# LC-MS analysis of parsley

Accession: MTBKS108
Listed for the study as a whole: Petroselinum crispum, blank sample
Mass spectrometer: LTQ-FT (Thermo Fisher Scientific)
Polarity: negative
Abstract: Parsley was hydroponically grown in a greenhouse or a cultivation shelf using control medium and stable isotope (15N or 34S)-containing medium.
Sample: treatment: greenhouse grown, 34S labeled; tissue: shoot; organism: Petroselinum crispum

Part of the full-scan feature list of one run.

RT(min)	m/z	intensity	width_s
35.96	883.2149	4.3e4	18
35.96	941.3150	3.9e4	16
35.96	1254.3338	3.7e4	22
35.96	665.2307	3.0e4	18
35.96	650.0214	2.0e4	14
35.96	855.2778	1.7e4	14
36.00	853.2984	9.1e4	14
36.00	481.1934	3.3e4	20
36.00	1083.3427	2.1e4	14
36.00	725.2520	2.0e4	16
36.00	465.1047	1.8e4	18
36.04	923.3048	5.8e4	22
36.04	761.2158	3.3e4	16
36.04	887.3408	2.4e4	11
36.04	435.1879	2.2e4	18
36.04	873.1710	2.0e4	24
36.04	526.2324	1.8e4	17
36.04	888.1266	1.7e4	22
36.04	944.2680	1.7e4	18
36.08	581.6122	2.3e4	13
36.08	650.0319	2.0e4	15
36.08	897.3250	2.0e4	18
36.08	526.2225	1.9e4	21
36.11	957.3090	8.8e4	11
36.11	979.2574	7.8e4	11
36.11	517.1569	6.3e4	26
36.11	655.1522	4.6e4	12
36.11	883.2512	3.3e4	18
36.11	719.2412	2.0e4	20
36.14	1013.2779	9.7e4	15
36.14	473.1306	4.3e4	17
36.14	581.6232	1.9e4	13
36.14	509.2247	1.9e4	22
36.18	517.1205	6.6e4	19
36.18	465.1409	2.7e4	14
36.21	511.1463	3.3e4	17
36.21	579.1938	2.7e4	17
36.21	875.2463	2.3e4	17
36.21	771.1991	1.9e4	17
36.25	563.2351	2.9e4	14
36.28	661.1987	2.3e4	12
36.28	495.1724	1.9e4	21
36.32	380.1640	2.3e4	10
36.32	409.1719	2.1e4	14
36.32	509.1883	2.0e4	39
36.32	847.2157	1.9e4	12
36.35	461.1669	7.7e4	14
36.35	437.2033	3.9e4	14
36.35	657.2977	2.6e4	17
36.35	659.2409	2.4e4	15
36.35	527.2353	2.0e4	28
36.35	455.0978	1.8e4	19
36.38	751.2672	2.6e4	13
36.38	711.1418	2.0e4	15
36.38	841.3349	1.8e4	15
36.42	285.0619	9.8e4	30
36.42	837.3033	8.5e4	13
36.42	497.1882	3.0e4	15
36.42	719.2982	2.1e4	13
36.42	731.3343	2.0e4	18
36.42	709.2926	1.9e4	13
36.45	885.3608	5.0e4	15
36.45	377.1457	2.4e4	22
36.45	797.2728	2.1e4	20
36.49	671.2775	3.3e4	18
36.49	811.3247	3.0e4	13
36.49	665.2305	2.7e4	20
36.53	587.2563	9.2e4	16
36.53	771.3293	4.0e4	16
36.53	621.2981	3.4e4	14
36.53	477.1983	3.3e4	24
36.53	751.3610	2.7e4	13
36.53	967.4247	1.9e4	12
36.57	777.3400	5.9e4	14
36.57	525.2196	4.1e4	18
36.57	479.1201	2.8e4	16
36.61	461.1095	3.9e4	16
36.65	529.2508	2.8e4	15
36.65	393.1771	2.4e4	18
36.68	341.0882	2.8e4	14
36.68	475.1462	2.1e4	17
36.68	901.3563	1.9e4	15
36.72	561.2195	3.3e4	15
36.75	509.2246	8.1e4	14
36.75	365.1820	2.6e4	12
36.78	685.1626	8.5e4	12
36.78	487.1463	7.9e4	19
36.78	655.1520	7.3e4	12
36.78	1219.3013	4.5e4	10
36.78	371.0986	3.6e4	6
36.78	1115.3472	2.2e4	10
36.82	1067.2902	2.7e4	12
36.82	1249.3132	2.3e4	10
36.82	1117.3639	2.2e4	12
36.82	163.0398	2.2e4	10
36.82	1093.3631	2.1e4	14
36.82	835.3272	1.9e4	12
36.82	989.3156	1.9e4	16
36.85	813.2470	4.4e4	17
36.85	847.2891	4.3e4	12
36.85	935.7488	3.4e4	8
36.85	772.1966	2.6e4	8
36.85	917.3317	2.3e4	12
36.85	673.2721	2.2e4	32
36.85	943.4043	2.1e4	19
36.85	839.3574	2.1e4	8
36.85	967.4040	2.0e4	12
36.85	480.4501	2.0e4	27
36.88	1261.3507	8.4e4	11
36.88	793.2205	5.7e4	11
36.88	630.1704	5.3e4	11
36.88	581.5933	4.1e4	23
36.88	1291.3617	3.7e4	11
36.88	552.5138	2.3e4	23
36.88	1105.0093	1.7e4	36
36.92	956.2713	4.3e4	11
36.92	1111.3891	4.0e4	11
36.92	517.2331	3.6e4	13
36.92	1119.3215	2.6e4	9
36.92	325.0871	1.9e4	11
36.96	651.1771	9.9e4	22
36.96	815.2055	5.7e4	11
36.96	1109.3371	3.4e4	13
36.96	805.3149	3.3e4	15
36.96	613.9016	2.9e4	23
36.96	372.1021	2.9e4	13
36.96	1031.3621	2.9e4	18
36.96	377.1459	2.9e4	24
36.96	1381.2398	2.3e4	21
36.96	850.0024	1.9e4	13
37.00	563.2356	7.4e4	20
37.00	757.2575	6.7e4	18
37.00	526.1980	4.1e4	24
37.00	581.5824	4.1e4	18
37.00	650.0066	3.6e4	13
37.00	791.2996	3.6e4	15
37.00	1141.3085	3.5e4	11
37.00	613.8913	3.2e4	20
37.00	480.4428	2.8e4	24
37.00	703.2466	2.8e4	18
37.00	690.6341	2.7e4	17
37.00	736.6757	2.5e4	32
37.00	443.1568	2.4e4	20
37.00	401.1096	2.0e4	16
37.00	442.0069	2.0e4	20
37.03	1303.8988	9.6e4	13
37.03	889.3367	8.4e4	16
37.03	1140.3465	5.3e4	13
37.03	163.0404	5.2e4	22
37.03	831.2944	4.6e4	22
37.03	1466.4492	4.1e4	11
37.03	759.2733	3.4e4	24
37.03	130.2414	3.3e4	18
37.03	763.3040	2.9e4	28
37.03	673.1761	2.8e4	26
37.03	1095.3577	2.4e4	13
37.03	814.2455	2.3e4	23
37.03	1015.2502	2.3e4	22
37.03	977.7958	2.2e4	13
37.03	685.1993	2.0e4	13
37.03	489.1257	2.0e4	22
37.03	1031.2126	1.9e4	20
37.03	526.1899	1.8e4	19
37.03	727.2101	1.8e4	18
37.03	927.3736	1.8e4	13
37.03	552.5233	1.7e4	24
37.07	647.2201	8.5e4	15
37.07	789.3205	8.1e4	17
37.07	533.1157	4.4e4	22
37.07	651.1678	3.9e4	20
37.07	327.0978	3.3e4	20
37.07	689.1496	3.2e4	26
37.07	526.2126	3.0e4	26
37.07	650.0249	2.6e4	19
37.07	1135.4120	2.5e4	13
37.07	769.2197	2.3e4	20
37.07	651.2187	2.2e4	18
37.07	325.0977	2.2e4	20
37.07	999.2764	2.0e4	18
37.07	690.6507	1.9e4	24
37.07	736.6915	1.8e4	26
37.10	163.0400	7.1e4	24
37.10	997.3577	2.5e4	24
37.10	507.1729	2.3e4	30
37.10	675.2150	1.9e4	15
37.10	771.2363	1.8e4	20
37.14	671.2564	5.3e4	28
37.14	775.2681	4.9e4	15
37.14	761.2887	3.8e4	24
37.14	689.2670	3.0e4	22
37.14	1039.4054	2.6e4	8
37.14	713.2309	2.5e4	17
37.14	659.2200	2.1e4	17
37.17	991.4046	9.3e4	10
37.17	713.3036	7.8e4	10
37.17	771.2731	6.2e4	12
37.17	808.2269	5.3e4	8
37.17	731.3141	4.2e4	10
37.17	581.6042	3.0e4	28
37.17	526.2186	3.0e4	19
37.17	971.2762	2.6e4	10
37.17	773.2526	2.3e4	15
37.17	787.2677	2.2e4	11
37.17	1097.3012	1.9e4	17
37.17	1381.2762	1.9e4	11
37.17	1134.8305	1.8e4	13
37.21	965.7592	5.0e4	11
37.21	645.1756	4.9e4	11
37.21	711.3090	4.4e4	11
37.21	433.2086	3.4e4	19
37.21	665.2669	3.2e4	15
37.21	1128.3093	2.3e4	8
37.21	372.1021	2.0e4	6
37.21	803.2991	2.0e4	36
37.21	665.3034	1.8e4	13
37.21	581.6201	1.8e4	20
37.24	293.1246	7.2e4	17
37.24	802.2076	4.3e4	11
37.24	639.1413	3.6e4	15
37.24	531.1838	2.8e4	13
37.24	965.2219	2.8e4	11
37.24	1285.3430	2.6e4	9
37.24	823.2888	1.7e4	15
37.28	1123.3735	8.3e4	13
37.28	933.2894	8.1e4	11
37.28	1125.3434	7.0e4	11
37.28	959.2388	3.2e4	9
37.28	445.1721	3.0e4	15
37.28	979.3313	2.8e4	9
37.28	1122.2894	2.1e4	9
37.28	675.1335	2.1e4	13
37.28	579.1941	1.8e4	19
37.28	477.1045	1.8e4	13
37.28	481.1934	1.8e4	18
37.32	339.1666	3.4e4	19
37.32	817.2053	2.9e4	13
37.32	361.1508	2.2e4	11
37.32	1137.3532	2.2e4	9
37.32	755.3349	2.0e4	15
37.32	702.1531	1.7e4	13
37.35	857.2002	9.6e4	12
37.35	1147.3749	3.9e4	12
37.35	945.4192	3.1e4	14
37.35	523.2041	2.7e4	23
37.35	497.1519	2.0e4	21
37.39	836.3702	5.1e4	10
37.39	539.2352	4.3e4	12
37.39	653.2454	4.1e4	14
37.39	771.1993	2.7e4	14
37.39	437.2034	2.0e4	16
37.39	1013.3146	2.0e4	12
37.42	479.2140	4.0e4	10
37.45	563.1626	2.1e4	10
37.48	527.2354	2.5e4	19
37.48	433.1722	1.9e4	30
37.48	895.3844	1.9e4	21
37.51	581.6051	2.2e4	15
37.51	1101.3676	2.1e4	23
37.51	679.2826	1.9e4	51
37.51	857.2735	1.9e4	23
37.59	487.1463	3.8e4	22
37.59	413.1094	3.6e4	17
37.59	665.3242	3.0e4	11
37.59	759.3086	2.8e4	17
37.59	1379.3565	2.4e4	11
37.59	473.1094	2.3e4	13
37.59	1063.3529	2.1e4	11
37.59	515.1413	2.0e4	22
37.63	577.1783	1.1e5	20
37.63	581.5938	2.6e4	14
37.63	579.2667	2.5e4	14
37.63	526.2045	2.3e4	18
37.63	613.9042	1.9e4	25
37.63	947.2468	1.7e4	14
37.67	993.3831	9.3e4	18
37.67	1233.3173	4.7e4	22
37.67	605.1730	3.4e4	22
37.70	387.1665	1.1e5	21
37.70	533.1519	8.5e4	25
37.70	887.2106	3.9e4	23
37.70	399.0937	1.7e4	14
37.74	863.3200	7.6e4	16
37.74	755.1836	3.5e4	14
37.74	1071.3221	3.3e4	14
37.74	640.1607	2.7e4	16
37.74	511.2040	2.3e4	14
37.74	526.2155	2.0e4	30
37.74	785.2514	1.9e4	16
37.78	471.1514	3.7e4	14
37.78	651.1570	2.5e4	14
37.78	477.1044	2.5e4	14
37.78	563.1626	1.9e4	15
37.78	811.3256	1.7e4	23
37.82	609.2042	4.1e4	18
37.82	951.4084	3.5e4	16
37.82	563.1988	2.8e4	15
37.82	377.1822	2.6e4	20
37.82	1157.3592	2.1e4	16
37.82	353.0882	2.1e4	20
37.82	524.1994	1.8e4	23
37.82	581.1519	1.7e4	16
37.86	969.4186	9.4e4	23
37.86	542.1622	4.6e4	13
37.86	483.2090	4.4e4	19
37.86	815.2989	2.9e4	20
37.86	437.2034	2.8e4	17
37.86	547.1677	2.4e4	49
37.86	540.1666	2.1e4	15
37.89	711.3085	5.7e4	10
37.89	665.3032	2.5e4	12
37.89	391.1615	2.5e4	57
37.93	579.2302	4.3e4	14
37.93	595.1669	2.4e4	12
37.93	405.1771	2.2e4	14
37.93	535.2404	1.9e4	16
37.96	637.2721	2.5e4	21
37.99	563.2352	3.8e4	16
37.99	519.1725	2.7e4	29
37.99	897.3978	2.4e4	16
37.99	981.3829	2.2e4	11
38.02	433.2085	4.3e4	20
38.02	561.2590	2.9e4	11
38.02	607.2647	2.6e4	9
38.05	679.2098	5.2e4	16
38.05	1027.4606	3.5e4	25
38.05	833.3087	3.0e4	27
38.05	725.2148	2.9e4	14
38.09	837.3405	8.0e4	19
38.09	835.3253	3.0e4	19
38.09	885.3611	2.6e4	16
38.09	581.6210	2.6e4	12
38.09	526.2296	2.4e4	10
38.09	650.0435	2.2e4	10
38.09	793.2399	2.1e4	15
38.09	695.3133	2.0e4	14
38.09	735.2718	1.7e4	14
38.12	577.2147	5.5e4	17
38.12	799.2104	3.4e4	13
38.12	889.2982	3.4e4	15
38.12	385.1145	2.5e4	25
38.12	921.3978	1.9e4	17
38.16	907.3453	5.7e4	21
38.16	581.5967	3.4e4	33
38.16	526.2082	3.1e4	15
38.16	650.0196	2.8e4	15
38.16	875.3553	2.6e4	18
38.16	613.9083	2.4e4	21
38.16	736.6854	2.2e4	13
38.16	401.1365	2.1e4	14
38.16	690.6406	2.1e4	31
38.16	787.2668	2.0e4	19
38.16	856.2100	2.0e4	15
38.16	1381.2449	1.9e4	23
38.20	1251.4588	4.8e4	13
38.20	437.1225	4.5e4	20
38.20	464.1416	4.4e4	20
38.20	729.2616	4.3e4	15
38.20	581.5890	3.6e4	33
38.20	526.2021	3.4e4	11
38.20	1159.4111	3.2e4	15
38.20	650.0105	3.2e4	11
38.20	355.1039	3.1e4	19
38.20	480.4492	2.4e4	35
38.20	690.6343	2.4e4	13
38.20	839.2752	2.3e4	20
38.20	499.1227	2.2e4	21
38.20	736.6745	2.1e4	11
38.20	1105.0009	1.8e4	31
38.23	803.2982	6.1e4	15
38.23	581.6099	3.4e4	13
38.23	480.4616	2.4e4	16
38.23	401.1373	2.2e4	11
38.23	447.1432	2.2e4	17
38.23	539.2351	1.8e4	21
38.27	911.3780	9.9e4	19
38.27	481.2661	4.7e4	10
38.27	883.4181	4.5e4	13
38.27	579.2666	2.1e4	10
38.27	1015.3888	2.1e4	11
38.27	489.1256	1.7e4	23
38.31	758.2491	8.6e4	10
38.31	756.2549	6.8e4	10
38.31	1215.3965	5.5e4	16
38.31	613.2357	4.4e4	16
38.31	985.3575	3.4e4	14
38.31	907.3096	2.2e4	14
38.31	716.2399	2.2e4	10
38.34	356.0979	6.2e4	14
38.34	896.2229	3.9e4	10
38.34	354.1020	3.6e4	14
38.34	1231.3743	3.4e4	8
38.34	695.1232	3.3e4	10
38.34	765.2452	3.2e4	16
38.34	649.9831	1.9e4	14
38.34	526.1809	1.9e4	16
38.34	965.3889	1.8e4	18
38.37	695.6485	1.1e5	9
38.37	1391.3043	7.2e4	9
38.37	1043.2250	5.8e4	9
38.37	1157.3589	3.7e4	14
